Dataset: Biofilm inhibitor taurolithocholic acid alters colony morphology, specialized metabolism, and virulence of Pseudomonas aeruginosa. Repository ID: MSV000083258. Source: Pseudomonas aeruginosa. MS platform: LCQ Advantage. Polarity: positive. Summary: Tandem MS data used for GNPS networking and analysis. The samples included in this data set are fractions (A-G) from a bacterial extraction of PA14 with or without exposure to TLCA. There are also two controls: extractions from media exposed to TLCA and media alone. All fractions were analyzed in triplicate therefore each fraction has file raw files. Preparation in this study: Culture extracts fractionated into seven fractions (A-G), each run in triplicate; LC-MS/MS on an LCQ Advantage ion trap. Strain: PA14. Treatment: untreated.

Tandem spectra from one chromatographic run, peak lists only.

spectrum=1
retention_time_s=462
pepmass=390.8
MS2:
149.0[100]
278.6[40]
166.7[27]
260.3[6]
180.7[5]
259.0[4]

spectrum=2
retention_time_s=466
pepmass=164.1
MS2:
149.6[100]
133.6[41]
131.4[32]
120.7[26]
132.7[18]
105.6[15]
106.6[15]
116.2[9]
136.9[8]
146.6[7]
80.7[7]
56.9[7]
132.0[6]
58.8[5]
119.4[5]
107.4[4]
89.9[3]
90.6[3]

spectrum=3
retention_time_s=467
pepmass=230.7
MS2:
213.8[100]
153.2[47]
186.1[36]
202.5[32]
221.5[23]
212.7[20]
216.8[15]
149.9[11]
174.7[9]
173.2[9]
160.5[5]

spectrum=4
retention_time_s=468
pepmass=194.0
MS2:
179.6[100]
161.8[49]
143.9[35]
132.3[26]
146.5[10]
193.8[9]
148.6[8]
136.8[7]
151.9[6]
176.8[6]
164.7[5]
175.9[4]

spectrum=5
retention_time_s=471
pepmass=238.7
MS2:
162.9[100]
236.8[15]
176.8[12]
220.6[9]
226.5[8]
116.8[7]
166.8[6]
182.8[5]

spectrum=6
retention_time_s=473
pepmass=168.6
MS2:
150.9[100]
136.7[37]
106.8[34]
168.4[23]
154.6[22]
158.5[13]
152.8[10]
150.1[9]
123.1[9]
80.7[8]
140.8[8]
105.8[6]
111.0[5]
124.4[5]
119.5[5]
138.6[4]
132.9[4]
142.8[4]

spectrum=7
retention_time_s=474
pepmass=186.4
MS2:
168.8[100]
150.7[16]
154.9[11]
172.5[8]
171.0[7]
58.8[6]
113.8[4]

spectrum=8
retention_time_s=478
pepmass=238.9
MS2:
162.9[100]
220.9[21]
93.0[14]
192.6[9]
221.7[5]
148.9[5]
210.8[5]
124.9[4]
88.9[4]
182.9[4]

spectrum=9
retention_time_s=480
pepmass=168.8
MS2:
150.7[100]
136.6[17]
154.6[17]
92.9[16]
168.9[11]
108.3[11]
82.9[5]
104.9[5]
56.7[4]
105.9[4]

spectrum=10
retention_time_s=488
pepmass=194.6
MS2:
179.5[100]
161.7[60]
176.8[48]
192.7[35]
170.7[27]
175.8[25]
137.9[22]
178.8[17]
132.9[13]
162.8[13]
177.6[10]
104.8[8]
89.0[8]
150.8[7]
168.5[5]
135.0[5]
166.6[5]

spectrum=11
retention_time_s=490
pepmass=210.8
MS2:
148.9[100]
192.6[65]
181.4[42]
120.8[33]
195.4[27]
178.7[17]
141.0[14]
126.9[14]
124.7[13]
136.8[9]
119.0[8]
177.4[6]
109.1[6]
138.9[5]
94.9[4]
138.1[4]
206.4[4]

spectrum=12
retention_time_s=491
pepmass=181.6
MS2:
162.8[100]
147.6[30]
166.6[29]
104.9[28]
163.8[26]
148.7[20]
167.4[20]
122.9[20]
164.6[18]
108.5[16]
111.9[13]
106.0[9]
149.4[6]
100.1[5]
146.9[4]

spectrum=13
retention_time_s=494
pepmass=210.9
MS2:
148.9[100]
192.8[48]
174.7[18]
196.8[17]
122.8[17]
118.6[16]
154.7[11]
149.5[11]
104.9[10]
178.6[9]
195.0[6]
126.8[6]
136.7[4]
135.7[4]

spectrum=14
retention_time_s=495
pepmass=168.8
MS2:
150.8[100]
154.6[62]
136.5[41]
122.9[21]
152.0[19]
107.0[18]
132.3[14]
92.8[12]
149.6[9]
167.3[3]
140.9[3]

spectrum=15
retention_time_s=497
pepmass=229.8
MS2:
212.4[100]
210.8[55]
145.6[47]
216.2[42]
173.5[40]
201.0[38]
194.0[32]
104.2[27]
215.6[15]
183.0[12]
140.4[12]
70.9[10]
172.7[10]
213.1[6]

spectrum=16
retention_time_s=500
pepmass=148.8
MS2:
116.6[100]
134.5[48]
138.5[29]
130.9[26]
84.8[23]
130.2[22]
120.9[14]
149.0[7]

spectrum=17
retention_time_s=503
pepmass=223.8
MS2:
176.9[100]
177.8[31]
191.8[26]
204.5[24]
194.6[22]
168.0[20]
190.5[20]
138.9[15]
207.0[11]
92.7[11]
176.0[7]
124.9[7]
206.3[6]
196.2[5]
168.8[5]
164.6[5]
178.7[4]

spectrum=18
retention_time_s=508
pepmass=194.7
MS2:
179.6[100]
176.7[58]
161.7[56]
162.9[30]
88.7[20]
87.0[19]
121.2[18]
180.8[18]
194.9[14]
167.1[11]
148.7[10]
175.9[10]
159.0[9]
178.8[8]
157.6[7]
193.0[5]

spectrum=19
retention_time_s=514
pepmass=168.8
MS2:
150.8[100]
136.7[24]
154.5[23]
150.2[19]
106.7[14]
153.3[13]
80.9[11]
139.3[9]
92.6[6]
140.0[5]
134.9[4]
123.3[3]

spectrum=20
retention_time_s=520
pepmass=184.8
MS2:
166.8[100]
154.5[30]
166.0[25]
148.7[19]
105.8[15]
121.4[10]
97.0[7]
122.8[6]
106.6[6]
126.8[6]
156.8[6]
95.2[5]
155.8[5]
110.3[4]
152.9[4]
108.7[4]
170.5[3]
169.5[3]

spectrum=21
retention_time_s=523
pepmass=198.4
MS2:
180.9[100]
183.6[78]
165.7[54]
179.8[32]
143.0[27]
162.9[22]
184.8[20]
167.0[14]
169.5[13]
85.0[12]
110.4[12]
124.0[11]
150.6[9]
198.4[9]
164.7[7]
154.1[5]

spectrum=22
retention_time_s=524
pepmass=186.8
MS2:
168.7[100]
150.8[73]
154.9[50]
172.9[31]
159.0[26]
169.9[26]
153.8[23]
66.7[21]
124.7[19]
166.7[17]
139.9[11]
113.1[9]
171.7[8]
88.6[6]
110.9[6]
170.6[5]
144.8[4]
130.8[4]

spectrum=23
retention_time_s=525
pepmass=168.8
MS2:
150.9[100]
154.4[56]
132.8[33]
106.7[32]
104.8[14]
67.0[13]
136.6[13]
141.0[11]
149.6[7]
80.9[7]
108.9[5]

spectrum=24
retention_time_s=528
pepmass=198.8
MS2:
166.7[100]
180.8[69]
184.4[33]
198.5[26]
165.9[21]
162.9[21]
179.7[18]
152.4[14]
128.6[13]
171.0[12]
154.6[10]
188.6[10]
182.1[9]
110.9[7]
137.1[5]
192.4[5]

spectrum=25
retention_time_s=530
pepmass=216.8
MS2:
198.8[100]
112.6[55]
202.6[49]
198.1[39]
159.8[38]
128.8[33]
146.8[30]
180.8[29]
188.7[27]
128.2[27]
142.8[26]
134.1[17]
154.9[14]
161.0[10]
126.9[6]
174.5[4]

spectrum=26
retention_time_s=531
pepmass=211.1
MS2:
148.9[100]
193.2[29]
195.9[27]
178.4[17]
150.9[15]
174.5[15]
188.5[12]
164.9[9]
138.9[6]
175.2[6]
122.8[6]
118.6[5]
169.1[5]
141.3[4]
196.9[3]

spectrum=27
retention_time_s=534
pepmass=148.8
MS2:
116.6[100]
134.4[58]
115.4[12]
130.8[10]
131.6[7]
120.5[5]
102.7[5]

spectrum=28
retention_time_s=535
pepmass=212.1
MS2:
194.7[100]
149.1[72]
150.0[59]
151.0[39]
176.4[38]
167.8[37]
179.9[30]
196.6[29]
89.8[23]
212.0[21]
179.3[17]
105.0[16]
170.4[15]
158.4[11]
152.8[10]

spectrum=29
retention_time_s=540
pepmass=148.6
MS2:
116.6[100]
134.6[78]
148.3[39]
133.8[30]
93.2[20]
101.8[19]
129.9[17]
115.4[12]
130.6[8]
103.0[8]
120.8[3]

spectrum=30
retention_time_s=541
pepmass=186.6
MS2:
168.5[100]
154.9[29]
150.7[28]
172.7[19]
153.8[16]
171.2[12]
108.9[9]
126.0[9]
122.7[7]
133.0[5]
145.0[5]
124.1[4]

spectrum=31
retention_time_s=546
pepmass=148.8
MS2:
116.6[100]
134.4[29]
120.7[13]
130.8[9]
133.7[9]
85.9[6]
129.8[5]

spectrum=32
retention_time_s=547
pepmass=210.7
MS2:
148.8[100]
192.7[43]
138.6[16]
177.8[14]
165.0[14]
104.8[13]
175.3[13]
196.5[8]
199.4[8]
118.5[7]
195.5[6]
166.9[5]
110.8[4]
181.4[4]
178.8[4]

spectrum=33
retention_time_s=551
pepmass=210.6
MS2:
148.8[100]
192.6[88]
177.7[47]
178.8[37]
163.6[31]
164.8[24]
190.5[22]
174.4[20]
68.9[18]
194.9[14]
185.7[13]
152.9[8]
191.6[6]
170.1[5]
84.7[4]
210.7[3]

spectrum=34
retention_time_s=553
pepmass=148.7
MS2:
116.7[100]
134.5[55]
130.6[26]
121.1[7]

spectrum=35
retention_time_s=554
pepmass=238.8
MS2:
162.9[100]
220.4[15]
221.3[13]
202.6[12]
193.8[12]
192.8[11]
132.8[6]
168.8[3]

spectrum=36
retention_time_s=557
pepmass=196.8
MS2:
163.7[100]
164.7[46]
181.5[37]
178.9[25]
182.3[15]
180.9[10]
72.9[9]
140.8[8]
180.2[6]
108.3[5]
194.6[4]
169.0[4]
152.4[4]
160.8[4]
116.8[4]
87.3[3]
142.8[3]

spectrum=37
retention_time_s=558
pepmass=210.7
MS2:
148.9[100]
174.9[65]
195.5[36]
177.8[28]
192.9[25]
196.7[23]
149.9[20]
164.9[19]
154.9[17]
182.8[14]
80.3[13]
130.9[13]
134.4[12]
151.8[10]
190.9[9]
178.8[9]
193.8[8]
168.6[6]

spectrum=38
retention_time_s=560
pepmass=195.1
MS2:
176.8[100]
195.0[65]
190.0[44]
180.6[42]
162.8[33]
177.9[24]
137.1[12]
116.9[12]
161.9[10]
166.8[4]
163.5[4]

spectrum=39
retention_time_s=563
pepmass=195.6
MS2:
163.7[100]
181.5[59]
150.8[57]
162.9[40]
176.6[39]
180.5[36]
177.9[27]
132.9[24]
178.7[19]
192.8[10]
134.7[10]

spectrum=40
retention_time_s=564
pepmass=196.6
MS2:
163.6[100]
181.4[51]
196.8[15]
182.6[10]
178.7[9]
168.9[6]
194.0[6]
150.6[5]
122.9[5]
97.0[4]
180.7[4]
95.1[4]
153.8[3]

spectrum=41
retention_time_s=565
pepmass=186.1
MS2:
168.7[100]
150.8[26]
153.7[21]
145.1[15]
186.4[15]
167.0[14]
108.9[10]
143.1[7]
132.8[6]
125.8[4]
156.9[3]

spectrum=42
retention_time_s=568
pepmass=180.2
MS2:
162.7[100]
165.6[60]
136.6[18]
133.2[8]

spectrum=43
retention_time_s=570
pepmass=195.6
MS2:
163.8[100]
181.5[85]
176.9[84]
163.1[47]
180.5[41]
178.3[38]
132.8[18]
150.9[14]
107.1[12]
88.8[11]
162.2[11]
168.6[9]
179.0[4]
159.6[4]
167.7[4]
164.9[4]
166.6[3]
148.6[3]

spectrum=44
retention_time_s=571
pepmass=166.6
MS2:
152.7[100]
134.7[61]
104.9[27]
148.8[24]
120.8[19]
151.8[13]
120.0[11]
130.8[5]
133.6[5]
72.9[3]
137.0[3]

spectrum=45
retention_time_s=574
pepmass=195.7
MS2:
163.7[100]
181.5[41]
177.1[12]
162.9[6]
160.3[6]
132.8[4]

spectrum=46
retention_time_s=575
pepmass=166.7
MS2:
152.6[100]
134.6[22]
148.8[17]
104.8[14]
132.7[13]
147.8[11]
151.4[8]
166.6[6]
120.0[6]
105.7[6]
86.8[5]
152.0[5]

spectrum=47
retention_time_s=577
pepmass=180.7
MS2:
162.7[100]
104.9[39]
135.0[28]
123.0[23]
148.0[20]
119.8[19]
148.9[14]
166.6[14]
154.8[13]
138.5[10]
133.6[8]
144.8[6]
106.9[5]

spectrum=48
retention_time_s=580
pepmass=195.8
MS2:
163.6[100]
181.5[66]
176.9[20]
179.0[16]
163.0[16]
183.4[6]
168.6[6]
167.2[6]
152.7[4]
122.9[3]

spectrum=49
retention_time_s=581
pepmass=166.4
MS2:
152.5[100]
134.6[88]
148.8[79]
120.1[36]
105.0[25]
130.7[21]
106.0[12]
73.1[12]
108.2[11]
151.6[10]
160.7[9]
109.9[8]
78.7[6]
166.7[6]
154.4[5]
107.3[3]

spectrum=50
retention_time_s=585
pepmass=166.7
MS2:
152.6[100]
134.6[78]
148.8[52]
105.0[14]
166.7[14]
101.9[12]
121.0[11]
93.2[9]
120.1[7]
136.5[5]
56.5[5]
106.0[4]
130.7[3]

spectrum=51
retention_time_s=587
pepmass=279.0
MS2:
204.6[100]
148.9[66]
260.8[32]
279.1[26]
203.9[25]
276.8[24]
272.5[22]
85.8[16]
221.6[9]
214.8[8]
149.7[7]
164.7[6]
230.7[6]
166.5[6]
275.9[5]
163.0[5]
251.6[3]

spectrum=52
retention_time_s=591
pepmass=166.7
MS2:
152.6[100]
134.8[70]
148.8[34]
119.9[29]
150.0[15]
106.6[9]
150.6[7]
80.9[6]
133.7[5]
166.6[4]
120.7[4]
123.1[4]

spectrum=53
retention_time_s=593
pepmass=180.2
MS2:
162.8[100]
165.7[41]
134.7[23]
144.9[16]
162.0[15]
108.5[12]
166.7[10]
102.5[8]
179.8[6]
150.7[5]

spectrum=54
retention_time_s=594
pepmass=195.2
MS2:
162.9[100]
180.3[60]
195.1[58]
162.0[34]
150.5[21]
177.0[18]
125.8[17]
88.9[13]
130.5[10]
193.4[6]
158.8[6]
103.9[6]
134.4[3]

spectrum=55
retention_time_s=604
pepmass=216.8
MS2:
198.9[100]
160.5[34]
184.7[21]
198.2[20]
189.1[16]
112.8[15]
152.8[12]
159.3[11]
154.9[11]
181.7[10]
155.7[8]
110.7[8]
188.0[5]
170.7[4]

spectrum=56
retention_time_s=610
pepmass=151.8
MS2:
134.8[100]
132.9[62]
108.7[27]
136.4[27]
122.8[24]
107.2[16]
145.9[13]
88.8[10]
87.0[6]
132.3[6]
133.6[5]

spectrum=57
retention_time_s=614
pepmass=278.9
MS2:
204.6[100]
149.1[65]
166.7[23]
242.8[19]
264.4[16]
260.7[14]
233.9[13]
248.6[11]
267.4[11]
216.8[7]
246.8[6]
234.7[5]
178.7[5]

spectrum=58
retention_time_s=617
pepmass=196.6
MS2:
163.7[100]
181.5[35]
178.8[16]
164.8[8]
165.8[7]
160.6[7]
180.2[7]
162.8[5]
153.0[3]

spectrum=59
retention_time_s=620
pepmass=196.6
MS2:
163.7[100]
181.6[69]
182.7[18]
178.9[17]
177.9[10]
164.6[7]
132.7[3]
152.5[3]

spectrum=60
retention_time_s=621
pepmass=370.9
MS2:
284.7[100]
354.8[62]
358.5[36]
276.0[19]
128.7[17]
226.8[10]
127.6[9]
356.3[9]
266.9[8]
321.3[8]
352.7[7]
132.6[5]
327.1[5]
324.6[4]

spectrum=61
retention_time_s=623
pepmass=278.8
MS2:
204.7[100]
149.2[77]
149.9[22]
250.8[18]
203.5[16]
100.8[10]
260.6[10]
235.7[8]
232.8[7]
123.1[6]
162.8[5]
272.0[4]
166.9[3]

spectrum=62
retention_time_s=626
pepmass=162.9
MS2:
144.9[100]
106.8[86]
90.8[45]
100.9[38]
104.9[36]
152.8[32]
129.8[21]
130.7[19]
163.2[18]
88.7[15]
131.9[8]
148.4[8]
134.1[5]

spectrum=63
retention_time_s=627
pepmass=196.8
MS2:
163.7[100]
164.7[35]
181.3[33]
178.8[14]
151.8[7]
110.6[7]
160.3[7]
177.8[7]
182.6[6]
94.7[5]
181.9[5]

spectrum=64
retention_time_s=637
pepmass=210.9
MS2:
148.9[100]
84.7[27]
182.8[25]
104.9[24]
196.7[22]
195.3[20]
174.3[18]
164.9[16]
191.9[15]
192.8[11]
128.6[11]
178.8[10]
154.8[7]
211.1[5]
181.8[4]
120.8[3]

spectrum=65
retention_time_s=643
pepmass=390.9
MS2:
149.0[100]
278.7[60]
166.8[27]
260.2[22]
164.9[11]
380.9[9]
162.9[7]
297.5[5]
346.2[4]

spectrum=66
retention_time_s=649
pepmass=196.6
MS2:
163.7[100]
181.4[31]
164.8[14]
178.6[14]
160.7[8]
133.6[7]
150.7[4]
168.0[3]

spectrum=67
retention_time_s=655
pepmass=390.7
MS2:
149.0[100]
278.7[40]
260.3[28]
166.7[24]
250.6[7]
227.5[5]
295.7[4]
112.6[4]
373.1[3]
259.5[3]

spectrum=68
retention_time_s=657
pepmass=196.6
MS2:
163.7[100]
181.5[70]
178.9[22]
164.9[11]
196.3[8]
113.0[6]
178.1[5]
169.0[5]
153.8[3]

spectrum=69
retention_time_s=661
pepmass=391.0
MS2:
278.7[100]
149.0[95]
166.7[93]
278.0[10]
162.7[9]
372.6[8]
363.6[6]
120.9[6]
380.4[5]
260.0[4]
358.8[3]

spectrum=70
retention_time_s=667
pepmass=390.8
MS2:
149.0[100]
166.9[54]
278.6[41]
336.8[9]
260.5[8]
345.1[7]
375.6[5]
166.1[4]
128.8[4]

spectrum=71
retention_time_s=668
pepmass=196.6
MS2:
163.7[100]
181.6[46]
164.8[11]
136.0[11]
180.6[8]
178.7[7]
182.7[6]
196.3[5]
140.0[5]
80.9[4]
122.8[4]

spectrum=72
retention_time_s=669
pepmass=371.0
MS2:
354.8[100]
353.4[34]
284.4[28]
146.7[23]
342.7[16]
318.3[14]
328.4[11]
302.4[9]
312.4[6]
232.5[4]

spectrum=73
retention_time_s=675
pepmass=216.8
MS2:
198.8[100]
112.8[30]
154.9[28]
110.8[20]
188.9[20]
160.8[16]
199.6[14]
184.7[13]
127.8[12]
109.9[12]
207.4[11]
143.9[8]
153.0[7]
183.6[6]
201.2[5]
116.1[4]

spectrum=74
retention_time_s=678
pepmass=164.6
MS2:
149.6[100]
133.8[55]
131.7[50]
146.6[36]
165.0[30]
150.6[30]
132.7[27]
104.9[21]
106.0[17]
117.6[17]
120.7[15]
128.7[12]
149.0[12]
106.9[12]
136.7[10]
119.7[6]
102.5[4]
